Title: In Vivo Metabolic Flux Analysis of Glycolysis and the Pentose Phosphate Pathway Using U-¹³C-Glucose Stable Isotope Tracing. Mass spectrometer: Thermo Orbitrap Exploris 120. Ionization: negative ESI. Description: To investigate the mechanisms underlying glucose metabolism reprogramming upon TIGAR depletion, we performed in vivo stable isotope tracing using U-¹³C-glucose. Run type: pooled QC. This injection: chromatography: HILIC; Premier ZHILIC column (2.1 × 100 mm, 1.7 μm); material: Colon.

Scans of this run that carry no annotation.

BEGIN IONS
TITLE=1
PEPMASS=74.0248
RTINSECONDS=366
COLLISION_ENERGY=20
74.0247 999
END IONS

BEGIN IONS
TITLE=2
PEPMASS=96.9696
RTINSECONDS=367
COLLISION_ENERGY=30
78.9592 999
79.9578 15
96.9699 655
END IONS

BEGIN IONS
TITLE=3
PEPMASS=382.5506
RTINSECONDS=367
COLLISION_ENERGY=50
78.9592 235
96.9588 38
134.0485 50
201.0714 531
202.0788 948
203.0872 999
276.8716 33
END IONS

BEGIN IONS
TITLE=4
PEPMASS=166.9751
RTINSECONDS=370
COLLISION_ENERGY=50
68.9958 145
78.9592 402
106.9186 195
120.9421 294
138.9529 433
148.9733 999
END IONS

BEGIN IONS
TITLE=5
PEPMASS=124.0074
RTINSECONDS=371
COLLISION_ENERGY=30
79.9577 275
124.0072 999
END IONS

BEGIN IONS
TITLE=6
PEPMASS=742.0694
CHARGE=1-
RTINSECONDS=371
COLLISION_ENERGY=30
78.9593 205
96.9694 49
158.9253 234
174.9808 85
201.0716 476
202.0788 999
203.0873 906
272.9578 157
408.0111 233
620.0200 551
END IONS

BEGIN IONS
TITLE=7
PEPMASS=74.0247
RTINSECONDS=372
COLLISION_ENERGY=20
54.8588 31
62.8744 29
67.8757 34
74.0248 999
END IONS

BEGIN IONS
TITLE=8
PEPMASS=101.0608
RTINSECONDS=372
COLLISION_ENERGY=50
57.0348 228
101.0607 999
END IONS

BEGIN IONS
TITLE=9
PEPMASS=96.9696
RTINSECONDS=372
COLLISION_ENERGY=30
78.9591 999
96.9698 634
END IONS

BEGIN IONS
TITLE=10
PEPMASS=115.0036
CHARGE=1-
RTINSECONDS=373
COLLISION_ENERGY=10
71.0139 999
115.0038 515
END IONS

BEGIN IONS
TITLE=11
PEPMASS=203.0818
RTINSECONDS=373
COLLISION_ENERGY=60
59.0139 827
201.0714 999
END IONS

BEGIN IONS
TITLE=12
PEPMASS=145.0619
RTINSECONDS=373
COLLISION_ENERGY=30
59.0486 367
66.0099 999
71.0503 334
90.0714 273
100.9337 873
111.8958 302
128.0350 274
END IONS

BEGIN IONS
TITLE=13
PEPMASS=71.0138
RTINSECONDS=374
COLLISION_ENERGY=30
71.0139 999
END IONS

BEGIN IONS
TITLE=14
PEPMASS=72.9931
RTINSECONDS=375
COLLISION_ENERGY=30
51.2697 167
72.9932 999
END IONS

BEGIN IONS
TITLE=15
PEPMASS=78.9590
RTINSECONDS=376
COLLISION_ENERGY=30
78.9190 31
78.9591 999
79.0176 52
END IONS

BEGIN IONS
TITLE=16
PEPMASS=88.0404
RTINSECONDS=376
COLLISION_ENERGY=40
69.7397 45
88.0404 999
END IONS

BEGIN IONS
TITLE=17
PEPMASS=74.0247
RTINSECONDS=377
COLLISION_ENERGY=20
54.4008 37
54.7008 45
74.0248 999
END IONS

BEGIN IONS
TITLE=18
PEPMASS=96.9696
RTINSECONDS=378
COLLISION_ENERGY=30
78.9592 999
79.0578 17
96.9698 628
END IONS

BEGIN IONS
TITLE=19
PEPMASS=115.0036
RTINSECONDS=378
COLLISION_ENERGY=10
71.0139 999
115.0039 536
END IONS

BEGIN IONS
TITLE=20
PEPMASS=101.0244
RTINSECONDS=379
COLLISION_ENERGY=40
57.0348 999
101.0251 466
END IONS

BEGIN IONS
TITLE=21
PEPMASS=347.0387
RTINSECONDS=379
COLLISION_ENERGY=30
78.9591 44
201.0721 455
202.0788 943
203.0872 999
END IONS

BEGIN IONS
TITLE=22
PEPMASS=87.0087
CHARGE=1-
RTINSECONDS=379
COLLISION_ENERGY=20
87.0089 999
87.0452 55
END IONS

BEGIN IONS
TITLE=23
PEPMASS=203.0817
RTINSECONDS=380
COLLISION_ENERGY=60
59.0139 999
201.0714 876
END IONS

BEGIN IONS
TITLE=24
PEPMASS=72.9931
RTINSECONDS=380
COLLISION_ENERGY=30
72.9933 113
73.0295 999
END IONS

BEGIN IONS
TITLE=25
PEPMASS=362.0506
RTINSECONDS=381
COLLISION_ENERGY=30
61.9658 32
78.9592 189
201.0719 419
202.0788 999
203.0874 730
362.0518 123
END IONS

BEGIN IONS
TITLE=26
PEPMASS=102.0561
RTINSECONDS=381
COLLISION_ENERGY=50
84.6105 999
102.0561 994
END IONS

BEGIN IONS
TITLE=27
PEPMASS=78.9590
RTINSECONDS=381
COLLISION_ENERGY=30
78.9191 12
78.9591 999
END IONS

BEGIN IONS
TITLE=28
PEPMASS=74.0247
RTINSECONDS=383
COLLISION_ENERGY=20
74.0248 999
END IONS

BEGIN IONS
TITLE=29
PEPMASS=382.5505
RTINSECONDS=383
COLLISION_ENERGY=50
62.9649 44
78.9594 155
201.0716 497
202.0788 999
203.0873 991
END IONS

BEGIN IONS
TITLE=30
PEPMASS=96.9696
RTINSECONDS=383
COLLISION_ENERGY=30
59.0566 21
78.9591 999
96.9699 663
END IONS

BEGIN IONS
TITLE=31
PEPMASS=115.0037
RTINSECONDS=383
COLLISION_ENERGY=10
71.0140 999
115.0039 514
END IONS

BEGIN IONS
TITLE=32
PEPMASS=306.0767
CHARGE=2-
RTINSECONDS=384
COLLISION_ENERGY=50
58.0299 93
74.0246 145
99.0564 147
128.0354 346
143.0461 501
201.0711 531
202.0788 999
203.0868 984
210.0892 97
272.0892 97
END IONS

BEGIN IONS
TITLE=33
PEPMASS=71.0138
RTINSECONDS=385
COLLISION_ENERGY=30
71.0139 999
END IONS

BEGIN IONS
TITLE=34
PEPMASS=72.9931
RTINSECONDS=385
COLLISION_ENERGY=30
71.7352 18
72.4704 17
72.9931 63
73.0296 999
END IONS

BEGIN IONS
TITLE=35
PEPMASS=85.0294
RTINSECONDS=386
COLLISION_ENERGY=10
57.9936 52
85.0296 999
END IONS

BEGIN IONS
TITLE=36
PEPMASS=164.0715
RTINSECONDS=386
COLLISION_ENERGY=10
81.0869 381
146.8096 340
164.0720 999
END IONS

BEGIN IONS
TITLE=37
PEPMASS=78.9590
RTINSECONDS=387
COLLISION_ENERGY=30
55.7630 23
78.9591 999
END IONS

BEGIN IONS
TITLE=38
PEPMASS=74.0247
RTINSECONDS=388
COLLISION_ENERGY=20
50.4999 32
69.1506 31
74.0248 999
END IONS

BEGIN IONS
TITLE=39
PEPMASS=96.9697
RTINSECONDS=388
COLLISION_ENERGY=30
65.9790 45
78.9591 999
79.9007 49
96.9699 782
END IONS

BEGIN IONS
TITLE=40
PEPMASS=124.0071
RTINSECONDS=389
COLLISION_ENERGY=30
79.9577 429
124.0073 999
END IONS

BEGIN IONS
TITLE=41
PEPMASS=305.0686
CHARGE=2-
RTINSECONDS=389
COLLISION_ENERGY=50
58.0299 201
74.0249 347
99.0564 272
128.0356 735
143.0464 810
201.0716 501
202.0788 999
203.0873 947
210.0894 181
272.0887 197
END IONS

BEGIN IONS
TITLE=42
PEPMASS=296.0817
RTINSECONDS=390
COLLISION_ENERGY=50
111.0092 94
112.0125 57
201.0715 516
202.0788 999
203.0871 876
END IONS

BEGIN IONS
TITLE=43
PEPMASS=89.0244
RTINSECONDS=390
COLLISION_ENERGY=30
71.0142 25
89.0245 999
END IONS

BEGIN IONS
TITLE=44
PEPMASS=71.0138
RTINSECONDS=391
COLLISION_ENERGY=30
56.7234 88
71.0139 999
END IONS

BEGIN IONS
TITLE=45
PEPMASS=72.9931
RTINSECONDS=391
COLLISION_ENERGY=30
50.4811 133
72.9931 999
END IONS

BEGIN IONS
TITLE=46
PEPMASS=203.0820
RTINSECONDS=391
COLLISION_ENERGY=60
59.0139 999
74.0070 86
92.0304 42
201.0716 847
END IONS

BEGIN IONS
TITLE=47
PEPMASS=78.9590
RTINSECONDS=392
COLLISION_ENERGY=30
74.2030 23
78.9592 999
END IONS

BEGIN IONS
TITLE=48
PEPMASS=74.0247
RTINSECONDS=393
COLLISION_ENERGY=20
57.4790 36
70.7167 37
74.0248 999
END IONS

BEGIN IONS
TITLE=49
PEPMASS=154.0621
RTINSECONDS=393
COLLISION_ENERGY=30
93.0455 241
112.0521 329
137.0359 254
154.0627 999
END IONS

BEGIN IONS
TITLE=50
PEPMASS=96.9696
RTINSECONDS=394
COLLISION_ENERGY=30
56.9216 17
78.9591 999
96.9699 563
END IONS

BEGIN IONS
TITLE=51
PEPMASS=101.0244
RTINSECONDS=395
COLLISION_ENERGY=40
55.0191 999
101.0257 989
END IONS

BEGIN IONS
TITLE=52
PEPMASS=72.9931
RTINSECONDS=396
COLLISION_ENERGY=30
64.5876 207
72.9930 999
END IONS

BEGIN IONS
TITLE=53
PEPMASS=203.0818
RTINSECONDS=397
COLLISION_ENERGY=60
59.0140 999
160.8879 38
165.2117 37
186.9287 41
201.0714 511
END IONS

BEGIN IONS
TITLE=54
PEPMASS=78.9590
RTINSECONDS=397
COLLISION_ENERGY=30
78.9190 550
78.9591 999
END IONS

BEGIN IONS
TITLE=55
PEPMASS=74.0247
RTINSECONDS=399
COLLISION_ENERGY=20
54.3242 33
62.1423 31
74.0247 999
END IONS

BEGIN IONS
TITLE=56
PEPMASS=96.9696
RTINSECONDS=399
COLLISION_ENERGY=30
58.8583 24
68.6880 21
71.8149 27
78.9592 999
87.3377 28
96.9699 586
END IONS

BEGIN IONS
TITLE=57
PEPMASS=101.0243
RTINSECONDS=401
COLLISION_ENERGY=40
100.9262 139
100.9339 172
100.9459 491
101.0609 999
END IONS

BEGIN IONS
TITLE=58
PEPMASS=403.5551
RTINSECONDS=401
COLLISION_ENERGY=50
59.0139 42
78.9593 220
142.1289 41
158.9256 56
201.0712 427
201.1523 43
202.0788 999
203.0870 946
327.1709 44
390.1754 47
END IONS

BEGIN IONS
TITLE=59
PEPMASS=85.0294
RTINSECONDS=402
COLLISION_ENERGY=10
84.9513 113
84.9908 228
85.0043 999
85.0295 201
END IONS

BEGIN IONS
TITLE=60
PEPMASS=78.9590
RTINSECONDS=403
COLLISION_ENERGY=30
54.6075 22
78.9591 999
END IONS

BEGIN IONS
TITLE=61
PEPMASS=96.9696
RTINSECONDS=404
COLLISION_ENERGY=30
57.9674 26
78.9592 999
96.9700 622
END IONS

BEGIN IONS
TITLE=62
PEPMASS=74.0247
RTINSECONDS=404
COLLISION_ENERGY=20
59.1357 27
74.0249 999
END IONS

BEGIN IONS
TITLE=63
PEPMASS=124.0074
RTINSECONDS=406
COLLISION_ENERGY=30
79.9574 319
124.0074 999
END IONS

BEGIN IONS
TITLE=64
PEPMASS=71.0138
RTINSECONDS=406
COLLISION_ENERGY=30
71.0139 999
END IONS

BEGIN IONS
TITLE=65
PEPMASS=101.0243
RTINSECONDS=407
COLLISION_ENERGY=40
100.9257 249
100.9338 587
100.9462 472
101.0607 999
END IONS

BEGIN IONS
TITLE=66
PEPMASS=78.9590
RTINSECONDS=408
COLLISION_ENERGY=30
61.2808 27
62.7554 22
78.9591 999
END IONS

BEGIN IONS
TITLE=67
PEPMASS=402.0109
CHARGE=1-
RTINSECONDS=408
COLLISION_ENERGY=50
78.9593 161
158.9259 74
201.0719 480
202.0788 999
203.0871 797
END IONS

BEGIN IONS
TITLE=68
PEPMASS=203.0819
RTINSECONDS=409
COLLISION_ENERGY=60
59.0139 999
145.0988 149
201.0719 439
END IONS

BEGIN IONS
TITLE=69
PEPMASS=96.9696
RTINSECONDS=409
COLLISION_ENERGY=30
50.7811 28
54.7030 29
78.9591 999
79.1885 30
96.9699 705
END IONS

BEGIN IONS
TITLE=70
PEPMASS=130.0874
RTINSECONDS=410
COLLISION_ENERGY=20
130.0283 63
130.0405 36
130.0510 32
130.0875 999
END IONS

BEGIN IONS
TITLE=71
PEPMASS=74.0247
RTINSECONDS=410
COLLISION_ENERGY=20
56.5637 44
63.8263 39
74.0248 999
END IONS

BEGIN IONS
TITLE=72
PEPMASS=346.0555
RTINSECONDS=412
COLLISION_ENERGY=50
57.9020 34
78.9592 100
113.1227 29
119.0541 40
201.0714 440
202.0788 999
203.0869 959
232.7430 43
END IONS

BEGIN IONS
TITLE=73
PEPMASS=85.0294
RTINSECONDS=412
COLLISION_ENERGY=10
57.9936 145
85.0297 999
END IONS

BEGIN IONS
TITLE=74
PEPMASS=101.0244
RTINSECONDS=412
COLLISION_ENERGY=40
73.0299 846
101.0243 999
END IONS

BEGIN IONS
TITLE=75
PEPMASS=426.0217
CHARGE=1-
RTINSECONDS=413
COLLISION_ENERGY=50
78.9591 394
134.0477 95
145.9440 33
158.9257 129
201.0714 435
201.2547 34
202.0788 999
203.0871 899
254.2304 32
405.1612 36
END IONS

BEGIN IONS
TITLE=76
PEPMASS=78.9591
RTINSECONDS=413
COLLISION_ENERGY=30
56.2211 29
56.9648 32
69.0234 37
78.9591 999
END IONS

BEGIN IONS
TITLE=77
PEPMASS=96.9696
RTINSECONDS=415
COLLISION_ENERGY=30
78.9591 999
80.9182 39
96.9699 664
END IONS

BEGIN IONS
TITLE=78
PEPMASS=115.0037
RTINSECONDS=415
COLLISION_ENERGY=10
71.0139 999
115.0037 478
END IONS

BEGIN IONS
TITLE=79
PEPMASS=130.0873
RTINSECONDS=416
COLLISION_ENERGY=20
93.5945 23
130.0874 999
END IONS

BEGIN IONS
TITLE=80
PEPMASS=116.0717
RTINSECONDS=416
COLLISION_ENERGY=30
99.9258 970
116.0717 999
END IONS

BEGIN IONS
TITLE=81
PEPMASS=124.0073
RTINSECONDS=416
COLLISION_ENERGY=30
79.9574 314
124.0073 999
END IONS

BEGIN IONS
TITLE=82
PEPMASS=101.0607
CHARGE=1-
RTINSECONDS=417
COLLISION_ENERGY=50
55.0190 152
101.0608 999
END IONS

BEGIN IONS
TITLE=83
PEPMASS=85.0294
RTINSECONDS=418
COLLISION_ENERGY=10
57.0346 142
85.0296 999
END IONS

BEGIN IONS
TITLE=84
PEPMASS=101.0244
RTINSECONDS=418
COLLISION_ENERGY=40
66.9700 999
END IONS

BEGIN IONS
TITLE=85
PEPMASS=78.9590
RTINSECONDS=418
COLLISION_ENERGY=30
78.9189 672
78.9590 999
79.0174 60
END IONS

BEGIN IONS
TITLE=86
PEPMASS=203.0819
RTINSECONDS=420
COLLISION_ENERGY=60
59.0139 999
60.0176 29
61.0182 31
61.0243 27
62.9205 30
145.0986 43
201.0714 351
END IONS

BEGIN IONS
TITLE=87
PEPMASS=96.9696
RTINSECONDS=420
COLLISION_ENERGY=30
78.9065 29
78.9592 999
96.9699 579
END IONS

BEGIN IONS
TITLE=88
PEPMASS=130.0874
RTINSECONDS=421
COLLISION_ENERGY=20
81.0663 26
91.9744 23
130.0875 999
END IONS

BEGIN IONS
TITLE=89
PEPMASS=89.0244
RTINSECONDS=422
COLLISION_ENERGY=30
71.0139 24
89.0245 999
END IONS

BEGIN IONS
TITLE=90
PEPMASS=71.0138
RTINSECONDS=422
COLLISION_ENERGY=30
71.0139 999
END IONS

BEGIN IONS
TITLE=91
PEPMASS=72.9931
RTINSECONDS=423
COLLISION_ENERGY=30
65.4887 346
72.9931 999
END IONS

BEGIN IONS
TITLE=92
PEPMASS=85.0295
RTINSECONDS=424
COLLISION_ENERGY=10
57.0350 151
85.0296 999
END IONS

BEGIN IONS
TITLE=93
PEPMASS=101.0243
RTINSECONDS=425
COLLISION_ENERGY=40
100.9263 130
100.9340 153
100.9458 550
101.0250 111
101.0608 999
END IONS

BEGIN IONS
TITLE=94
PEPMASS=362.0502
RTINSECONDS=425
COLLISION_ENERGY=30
78.9593 147
113.9366 46
201.0719 525
202.0788 999
203.0871 921
222.0822 40
362.0512 47
END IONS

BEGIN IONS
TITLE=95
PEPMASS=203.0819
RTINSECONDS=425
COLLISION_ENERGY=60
59.0139 999
201.0713 386
END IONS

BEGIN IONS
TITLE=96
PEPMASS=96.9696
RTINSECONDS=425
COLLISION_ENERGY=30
69.1033 32
78.9591 999
85.9859 31
96.9699 615
END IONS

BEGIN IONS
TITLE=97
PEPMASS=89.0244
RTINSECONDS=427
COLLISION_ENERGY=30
51.6131 16
89.0244 999
END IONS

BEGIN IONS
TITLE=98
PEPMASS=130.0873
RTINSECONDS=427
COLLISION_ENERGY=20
87.0694 30
130.0874 999
END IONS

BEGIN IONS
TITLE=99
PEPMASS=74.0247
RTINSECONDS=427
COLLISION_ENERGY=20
74.0247 999
END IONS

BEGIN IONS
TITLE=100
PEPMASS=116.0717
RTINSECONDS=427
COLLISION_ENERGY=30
99.9258 948
116.0718 999
END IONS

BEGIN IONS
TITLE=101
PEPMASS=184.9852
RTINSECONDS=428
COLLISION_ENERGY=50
78.9593 999
83.0717 335
96.9700 739
118.9928 529
121.0870 341
123.9827 330
139.8419 336
184.9859 359
END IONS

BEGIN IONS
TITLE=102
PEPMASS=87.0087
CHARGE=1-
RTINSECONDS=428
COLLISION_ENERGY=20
61.1402 67
87.0088 999
END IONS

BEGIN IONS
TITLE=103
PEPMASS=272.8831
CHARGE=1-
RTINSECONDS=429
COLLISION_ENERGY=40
78.9591 49
99.9256 13
116.9286 999
201.0713 134
202.0788 282
203.0869 270
236.8623 25
254.8725 29
272.8832 215
END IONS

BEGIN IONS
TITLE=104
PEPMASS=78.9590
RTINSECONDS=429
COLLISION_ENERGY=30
53.0137 18
76.6789 16
78.9591 999
END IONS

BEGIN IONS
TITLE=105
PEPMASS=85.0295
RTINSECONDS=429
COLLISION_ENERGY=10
57.9937 138
85.0296 999
END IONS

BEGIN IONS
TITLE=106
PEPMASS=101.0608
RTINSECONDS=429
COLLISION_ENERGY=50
82.0494 134
101.0611 999
END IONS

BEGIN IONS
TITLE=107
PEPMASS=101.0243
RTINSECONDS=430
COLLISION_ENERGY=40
55.0188 999
END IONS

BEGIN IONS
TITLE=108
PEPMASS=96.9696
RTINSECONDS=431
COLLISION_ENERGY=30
78.9591 999
96.9699 625
END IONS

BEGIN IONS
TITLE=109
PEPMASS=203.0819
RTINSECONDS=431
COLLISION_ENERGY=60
59.0138 999
201.0713 441
END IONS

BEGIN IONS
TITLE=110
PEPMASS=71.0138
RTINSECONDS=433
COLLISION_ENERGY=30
62.9723 167
71.0139 999
END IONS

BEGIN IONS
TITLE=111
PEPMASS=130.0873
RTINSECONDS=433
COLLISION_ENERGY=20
69.6856 24
72.5475 23
74.6699 22
96.2416 22
97.4800 22
130.0876 999
END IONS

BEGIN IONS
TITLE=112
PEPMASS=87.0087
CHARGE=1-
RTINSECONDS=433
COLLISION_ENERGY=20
87.0089 999
87.0453 175
END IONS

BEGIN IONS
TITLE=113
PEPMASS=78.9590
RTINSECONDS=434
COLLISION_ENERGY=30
52.5856 21
62.8720 27
77.2460 19
78.9591 999
END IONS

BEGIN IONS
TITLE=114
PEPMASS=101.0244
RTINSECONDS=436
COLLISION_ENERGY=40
80.9053 999
END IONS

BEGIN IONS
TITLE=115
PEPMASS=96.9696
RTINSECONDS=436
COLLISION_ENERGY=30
78.9590 999
82.9029 38
92.9388 32
96.9698 637
END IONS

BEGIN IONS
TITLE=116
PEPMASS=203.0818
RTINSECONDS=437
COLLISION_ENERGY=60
59.0139 999
124.0835 30
158.0235 27
159.0337 34
201.0716 354
END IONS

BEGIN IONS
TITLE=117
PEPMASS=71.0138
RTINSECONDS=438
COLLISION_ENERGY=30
71.0140 999
END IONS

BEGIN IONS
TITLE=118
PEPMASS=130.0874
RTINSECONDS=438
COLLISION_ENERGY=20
64.0550 27
130.0876 999
END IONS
